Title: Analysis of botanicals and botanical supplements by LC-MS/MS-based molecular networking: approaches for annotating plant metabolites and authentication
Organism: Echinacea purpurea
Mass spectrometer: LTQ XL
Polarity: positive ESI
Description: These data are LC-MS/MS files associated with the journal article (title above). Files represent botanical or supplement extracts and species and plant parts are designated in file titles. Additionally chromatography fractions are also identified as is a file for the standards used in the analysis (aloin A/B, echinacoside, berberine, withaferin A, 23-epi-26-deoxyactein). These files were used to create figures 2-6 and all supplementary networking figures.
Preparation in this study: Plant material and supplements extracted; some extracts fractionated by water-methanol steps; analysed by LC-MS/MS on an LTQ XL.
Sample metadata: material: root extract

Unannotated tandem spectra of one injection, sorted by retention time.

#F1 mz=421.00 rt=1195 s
**big peaks** 361.22 363.23 402.57 403.34
**mid-size peaks** 173.24 216.92 218.91 243.13 277.33 287.06 289.90 321.33 324.17 333.17 346.27 347.23 349.82 377.11 378.35 385.46 389.24 391.41

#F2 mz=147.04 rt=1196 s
**big peaks** 105.87 118.96 128.97 146.96
**mid-size peaks** 91.02 105.00 117.01
**small peaks** 54.69 78.91 94.05 106.85 129.96 131.05 132.05

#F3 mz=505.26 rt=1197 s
**big peaks** 245.08 263.22 271.20 273.18 289.09 291.13 299.17 301.17 317.13 319.15 344.18 345.15 372.37 390.28 404.33 417.41 418.19 432.20 435.22 459.33 477.48 487.26

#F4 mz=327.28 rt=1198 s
**big peaks** 266.09 282.18 291.17 299.11 309.19
**mid-size peaks** 122.77 157.11 181.04 211.09 214.11 214.85 223.09 232.94 251.13 253.02 267.10 269.06 285.44 286.12 295.12 310.26 327.17

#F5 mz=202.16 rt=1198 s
**big peaks** 145.91 202.11
**mid-size peaks** 118.98 128.44 129.12 130.97 145.15 159.01 159.96 163.10 173.11 174.12 187.05
**small peaks** 71.95 90.87 104.92 117.06 117.98 161.99 169.98 172.00 185.74

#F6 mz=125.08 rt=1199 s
**big peaks** 96.85 109.55 124.98
**mid-size peaks** 83.18 95.81 106.94

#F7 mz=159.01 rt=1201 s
**big peaks** 130.90 159.06
**mid-size peaks** 90.74 116.88 128.92 131.92 141.07 144.08
**small peaks** 102.91 111.97 115.84 117.89 145.50

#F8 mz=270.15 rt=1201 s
**big peaks** 128.96 143.00 168.99 170.98 179.05 197.07 214.12
**mid-size peaks** 114.95 116.96 127.95 131.01 141.05 153.89 155.03 167.08 181.92 185.95 196.30 199.08 228.93 242.16 252.13

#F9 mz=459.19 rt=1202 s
**big peaks** 230.17 441.14
**mid-size peaks** 251.05 264.34 269.04 289.07 329.15 341.34 356.19 357.17 405.32 413.11 418.26 423.37 449.84
**small peaks** 197.19 220.98 255.06 266.35 274.24 315.17 427.40

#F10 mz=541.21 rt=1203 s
**big peaks** 522.85 523.51
**mid-size peaks** 225.08 264.25 295.39 341.23 349.27 351.31 353.26 363.21 367.12 374.48 391.25 398.24 411.30 439.15 467.21 468.32 483.30 495.27 497.35 513.27

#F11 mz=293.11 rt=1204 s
**big peaks** 275.16
**mid-size peaks** 129.11 133.09 145.06 149.07 163.03 168.89 187.27 191.06 192.99 209.00 217.93 223.02 233.00 234.07 235.08 237.15 247.00 257.17 265.07 278.00 293.19

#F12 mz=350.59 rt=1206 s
**big peaks** 249.21 263.19 277.20 291.19 292.17 319.18 322.18 323.27 332.23 333.35 336.09
**mid-size peaks** 172.93 221.74 224.41 234.06 236.98 250.95 276.58 294.20 303.98 309.11 318.12

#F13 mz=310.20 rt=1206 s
**big peaks** 226.11 239.20 292.25 310.08
**mid-size peaks** 92.93 108.98 111.89 189.04 208.11 210.99 235.03 252.08 254.03 264.07 265.32 265.93 268.95 274.16 278.05 292.86 295.22 301.84

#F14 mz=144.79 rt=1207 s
**big peaks** 103.78 116.92 118.20 129.92 145.08
**mid-size peaks** 127.00 127.97 129.07
**small peaks** 114.98 115.99

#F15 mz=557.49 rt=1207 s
**big peaks** 328.07 539.24
**mid-size peaks** 189.80 192.07 245.93 263.16 264.24 292.12 311.16 327.23 369.32 371.14 437.40 443.27 455.16 457.18 466.43 483.50 484.29 511.31 521.35 540.53

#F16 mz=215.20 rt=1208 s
**big peaks** 158.89 171.88 172.99 199.98
**mid-size peaks** 131.97 145.01 146.10 157.91 196.99 198.03 215.09
**small peaks** 115.92 130.02 130.90 136.13 159.77 168.96 179.00 180.05 184.20 185.92 187.09

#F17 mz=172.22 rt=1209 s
**big peaks** 144.04 154.03 172.02
**mid-size peaks** 115.94 131.02 144.84 156.93
**small peaks** 80.98 116.90 128.95 129.87 140.84 154.95

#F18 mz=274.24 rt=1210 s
**big peaks** 186.02 200.04 256.13
**mid-size peaks** 130.97 142.94 159.00 161.06 173.02 174.12 175.05 187.01 188.10 189.13 201.04 203.93 214.19 216.08 218.15 227.21 228.16 246.08
**small peaks** 147.15

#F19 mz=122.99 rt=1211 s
**big peaks** 122.99
**mid-size peaks** 66.69 80.92 94.92
**small peaks** 78.91

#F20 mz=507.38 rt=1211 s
**big peaks** 434.29 489.31
**mid-size peaks** 259.19 261.24 269.22 271.18 287.00 289.19 297.23 299.15 300.23 301.25 315.11 342.11 361.20 390.28 406.38 416.28 433.28 447.16 449.39 471.27

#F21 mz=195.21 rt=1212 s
**big peaks** 134.96 136.99 149.00 153.11 166.83 177.05
**mid-size peaks** 108.92 110.97 120.98 122.03 125.00 138.99 150.97 152.08 153.96 154.91 158.93 162.94 164.90 167.67 180.07 194.98

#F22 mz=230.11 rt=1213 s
**big peaks** 90.88 128.91 130.96 173.94
**mid-size peaks** 115.86 145.93 147.01 156.22 156.94 202.02
**small peaks** 102.91 104.93 114.91 119.01 127.88 130.06 131.97 158.96 166.02 167.08 188.10 215.10

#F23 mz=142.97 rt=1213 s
**big peaks** 127.89 143.00
**mid-size peaks** 97.03 114.87 124.95 127.03
**small peaks** 71.51 82.90 84.89 96.12 100.93 141.02

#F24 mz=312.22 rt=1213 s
**big peaks** 294.14
**mid-size peaks** 151.12 185.09 187.04 193.08 207.41 213.05 228.20 238.33 239.19 241.02 252.16 255.95 264.22 265.30 267.29 271.01 276.08 284.25 284.96 295.13 312.01

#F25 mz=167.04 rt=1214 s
**big peaks** 56.84 67.87 151.94
**mid-size peaks** 65.78 66.85 70.92 99.82 101.97 109.13 109.89 110.86 111.99 122.89 123.91 124.88 125.93 138.97 148.95
**small peaks** 95.92 106.91 120.99 137.98

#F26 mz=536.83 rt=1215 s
**big peaks** 479.46 518.41 519.40
**mid-size peaks** 307.24 349.06 365.19 381.40 411.57 420.39 446.33 448.47 449.27 452.53 462.35 463.15 464.39 476.27 477.34 478.61 492.30 498.51 500.38

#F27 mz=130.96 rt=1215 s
**big peaks** 90.88 115.91 130.98
**mid-size peaks** 102.93 114.86
**small peaks** 52.94 74.00 84.89 112.92 113.78 128.97

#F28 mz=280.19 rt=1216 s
**big peaks** 90.95 92.92 94.82 96.89 105.02 116.91 118.83 120.98 122.94 132.99 134.99 138.90 140.02 142.96 144.98 146.91 148.92 161.03 164.99 189.03 262.27 265.08

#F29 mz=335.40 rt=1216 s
**big peaks** 277.05 317.17
**mid-size peaks** 122.94 190.89 203.37 215.26 221.14 223.14 235.13 246.98 271.38 273.21 274.25 275.14 289.12 291.10 293.33 299.17 307.15 335.38
**small peaks** 237.18 303.31

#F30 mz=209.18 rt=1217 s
**big peaks** 135.01 149.09 151.00 153.00 162.95 166.98 176.96 181.06 191.05 193.05 209.11
**mid-size peaks** 106.83 110.97 121.01 123.01 125.02 132.99 137.07 165.02 167.94 172.92 193.98

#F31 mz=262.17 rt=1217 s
**big peaks** 90.90 116.97 118.90 140.02 142.96 144.96 149.01 161.03 162.96 189.13 220.14 244.10
**mid-size peaks** 92.93 104.96 106.95 121.03 132.94 134.94 147.03 171.02 177.87 206.16

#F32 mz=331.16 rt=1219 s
**big peaks** 257.10 258.13 269.21 313.10
**mid-size peaks** 130.89 158.95 164.97 183.96 184.92 202.11 230.20 232.21 268.40 270.23 275.10
**small peaks** 156.13 157.04 180.01 285.10 295.17 299.29 303.13

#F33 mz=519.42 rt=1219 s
**big peaks** 372.23 445.20 446.29 463.23 491.39 501.36
**mid-size peaks** 273.23 277.09 299.21 301.25 303.17 317.20 327.20 344.22 345.13 355.25 373.24 390.25 400.42 402.09 418.38 428.36

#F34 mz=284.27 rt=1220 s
**big peaks** 128.91 142.89 168.99 171.03 197.11 199.08 214.17 256.27 266.15
**mid-size peaks** 128.04 140.93 153.94 154.91 179.04 186.00 187.03 211.87 228.17 242.09 247.35 254.12 284.14

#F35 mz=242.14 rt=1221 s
**big peaks** 127.89 142.95 144.98 170.99
**mid-size peaks** 104.91 114.96 116.98 126.85 128.95 132.90 141.02 142.24 153.00 156.95 160.92 172.10 181.95 186.08 200.11 214.04 224.09 240.09

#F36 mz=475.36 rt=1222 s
**big peaks** 234.93 261.12 301.15 328.06 329.09 346.23 374.34 402.23 419.14 457.29
**mid-size peaks** 245.15 259.19 263.12 273.14 275.19 283.13 285.21 287.17 300.13 303.08 384.35 401.21

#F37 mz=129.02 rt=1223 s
**big peaks** 110.87 128.97
**mid-size peaks** 82.93
**small peaks** 68.94 70.92 85.07 85.99 86.93 92.91 96.95 101.01 113.87

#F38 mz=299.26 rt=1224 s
**big peaks** 98.93 238.13 243.10 253.20 254.28 262.97 268.29 271.06 281.15 299.20
**mid-size peaks** 171.11 186.01 211.13 225.09 229.11 239.19 241.18 256.22 257.29 272.23 282.19 283.22

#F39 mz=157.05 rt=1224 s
**big peaks** 127.97 128.83
**mid-size peaks** 115.91 126.98 138.92 142.04 156.98
**small peaks** 96.85 98.86 99.78 100.94 110.99 115.12 129.95

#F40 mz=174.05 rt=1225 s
**big peaks** 129.00 130.88 131.96 145.91
**mid-size peaks** 90.92 117.89 118.94 127.97 132.85 147.02 155.93 156.97 159.00 173.99
**small peaks** 104.89 115.10 115.95 119.92 133.96 141.92 144.28 145.04

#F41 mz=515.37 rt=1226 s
**big peaks** 414.24 442.19 471.42 487.42 497.29
**mid-size peaks** 249.19 305.27 320.15 335.24 348.02 349.17 358.27 360.37 371.90 398.30 400.31 416.32 440.95 457.40 459.56 469.46 505.85

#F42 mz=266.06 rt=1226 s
**big peaks** 108.97 132.94 175.02 192.99 248.17
**mid-size peaks** 80.89 84.91 92.84 106.87 118.87 142.06 146.99 148.40 149.04 165.02 182.01 194.15 196.13 210.19 238.10 266.12
**small peaks** 247.05

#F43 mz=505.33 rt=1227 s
**big peaks** 245.21 273.03 277.13 289.18 291.24 299.07 301.16 317.24 327.15 345.11 390.29 432.37 487.28
**mid-size peaks** 271.21 275.18 316.53 343.99 362.15 417.47 418.35 449.32 477.49

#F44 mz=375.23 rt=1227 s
**big peaks** 244.08 258.15
**mid-size peaks** 357.16
**small peaks** 116.99 142.94 144.90 187.93 229.11 287.15 288.17 302.18

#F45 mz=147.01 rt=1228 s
**big peaks** 104.93 105.88 118.89 128.84 146.96
**mid-size peaks** 90.86 116.90 129.97 131.94
**small peaks** 54.81 66.94 79.04 81.12 106.98

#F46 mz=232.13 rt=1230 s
**big peaks** 129.88 130.93 131.97 132.93 133.94 147.00 147.99 157.92 158.97 174.95 175.99 190.06 204.12
**mid-size peaks** 90.91 91.92 104.78 118.96 128.84 146.03 162.06 174.03 189.11

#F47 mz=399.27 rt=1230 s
**big peaks** 146.99 178.91 203.06 381.28
**mid-size peaks** 118.91 132.95 161.06 175.13 188.96 231.15 325.13
**small peaks** 204.17 205.07 208.90 229.03 245.16 271.15 285.11 287.24 297.17 299.18 366.97

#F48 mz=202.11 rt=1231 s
**big peaks** 145.85
**mid-size peaks** 117.89 119.02 128.94 130.92 143.90 158.92 160.04 173.97 187.06 202.16
**small peaks** 90.85 104.99 121.93 130.29 131.90 132.99 142.95 157.97 161.01 173.06 184.99

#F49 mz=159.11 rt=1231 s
**big peaks** 130.91 158.98
**mid-size peaks** 90.80 116.90 128.95 130.07 141.00 143.94
**small peaks** 103.10 117.95 131.93

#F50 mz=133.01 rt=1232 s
**big peaks** 104.90 132.88
**mid-size peaks** 90.77
**small peaks** 54.74 78.91 88.92 91.92 92.93 105.99 114.92 116.02 117.93

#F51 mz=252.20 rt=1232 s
**big peaks** 93.11 96.10 155.93 189.11 196.08 208.80 209.69 210.72 224.11 234.16 235.15 237.34 242.62 252.03
**mid-size peaks** 123.89 141.88 164.93 168.29 174.83 193.05 206.14 225.03

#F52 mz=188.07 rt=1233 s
**big peaks** 131.92 146.02 188.06
**mid-size peaks** 116.92 117.96 129.94 130.85 144.00 145.04 160.01 171.06 172.99
**small peaks** 105.01 114.94 118.96 120.06 129.16 132.96 142.93 156.03 157.99 158.98

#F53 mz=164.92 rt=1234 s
**big peaks** 108.92 121.93
**mid-size peaks** 123.00 147.03 149.99 165.13
**small peaks** 81.94 94.06 107.88 109.84 121.09 136.06 136.80

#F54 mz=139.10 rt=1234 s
**big peaks** 82.85 95.91
**mid-size peaks** 83.68 95.31 96.91 109.98 120.96 138.98
**small peaks** 56.87 66.95 81.92 92.84 94.04 109.05 110.93 124.06

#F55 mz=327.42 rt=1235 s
**big peaks** 250.99 266.24 285.99 291.26 299.23 309.15
**mid-size peaks** 98.90 132.87 174.84 196.98 211.00 227.07 228.07 267.09 269.03 281.28 282.10 287.51 292.12 296.56 310.17 327.04

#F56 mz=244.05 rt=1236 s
**big peaks** 116.86 129.97 143.00 144.91 188.03
**mid-size peaks** 90.84 104.97 114.91 127.95 128.88 160.02 171.00 172.90 174.05 216.19
**small peaks** 102.90 131.09 152.91 167.00 201.13 215.44 227.24

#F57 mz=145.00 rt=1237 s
**big peaks** 116.85 129.96 145.02
**mid-size peaks** 90.96 103.81 105.00 127.01 128.05
**small peaks** 114.91 118.02 128.77

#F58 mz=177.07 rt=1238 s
**big peaks** 120.93 131.02 135.09 149.02 158.97 162.04
**mid-size peaks** 106.97 119.89 134.15 135.93 144.84 177.06
**small peaks** 90.98 92.94 94.91 102.81 104.83 107.81 118.02 133.32 147.79 149.86

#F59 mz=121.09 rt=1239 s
**big peaks** 92.95 120.87
**mid-size peaks** 78.80 102.93 104.96 105.85
**small peaks** 54.95

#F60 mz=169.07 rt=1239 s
**big peaks** 127.93 141.05 168.96
**mid-size peaks** 68.00 109.02 126.89 141.98 146.01 151.10 153.90
**small peaks** 69.95 94.77 103.92 112.94 142.74

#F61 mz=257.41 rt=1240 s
**big peaks** 159.01 211.12 229.20 239.08 240.11
**mid-size peaks** 122.87 127.90 136.88 144.30 144.96 157.02 184.80 197.17 204.73 212.00 214.37 215.19 215.96 225.10 227.23 228.42 257.16

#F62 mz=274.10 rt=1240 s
**big peaks** 90.84 104.84 116.89 127.89 130.87 142.93 153.97 158.97 161.01
**mid-size peaks** 87.94 114.96 118.96 132.96 158.02 185.90 187.02 190.05 204.08 230.18 231.07 246.10 256.16

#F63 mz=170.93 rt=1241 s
**big peaks** 142.95
**mid-size peaks** 126.97 127.90 128.89 152.95 156.02 171.08
**small peaks** 54.88 114.86 129.86 140.97 143.95 154.00 154.99
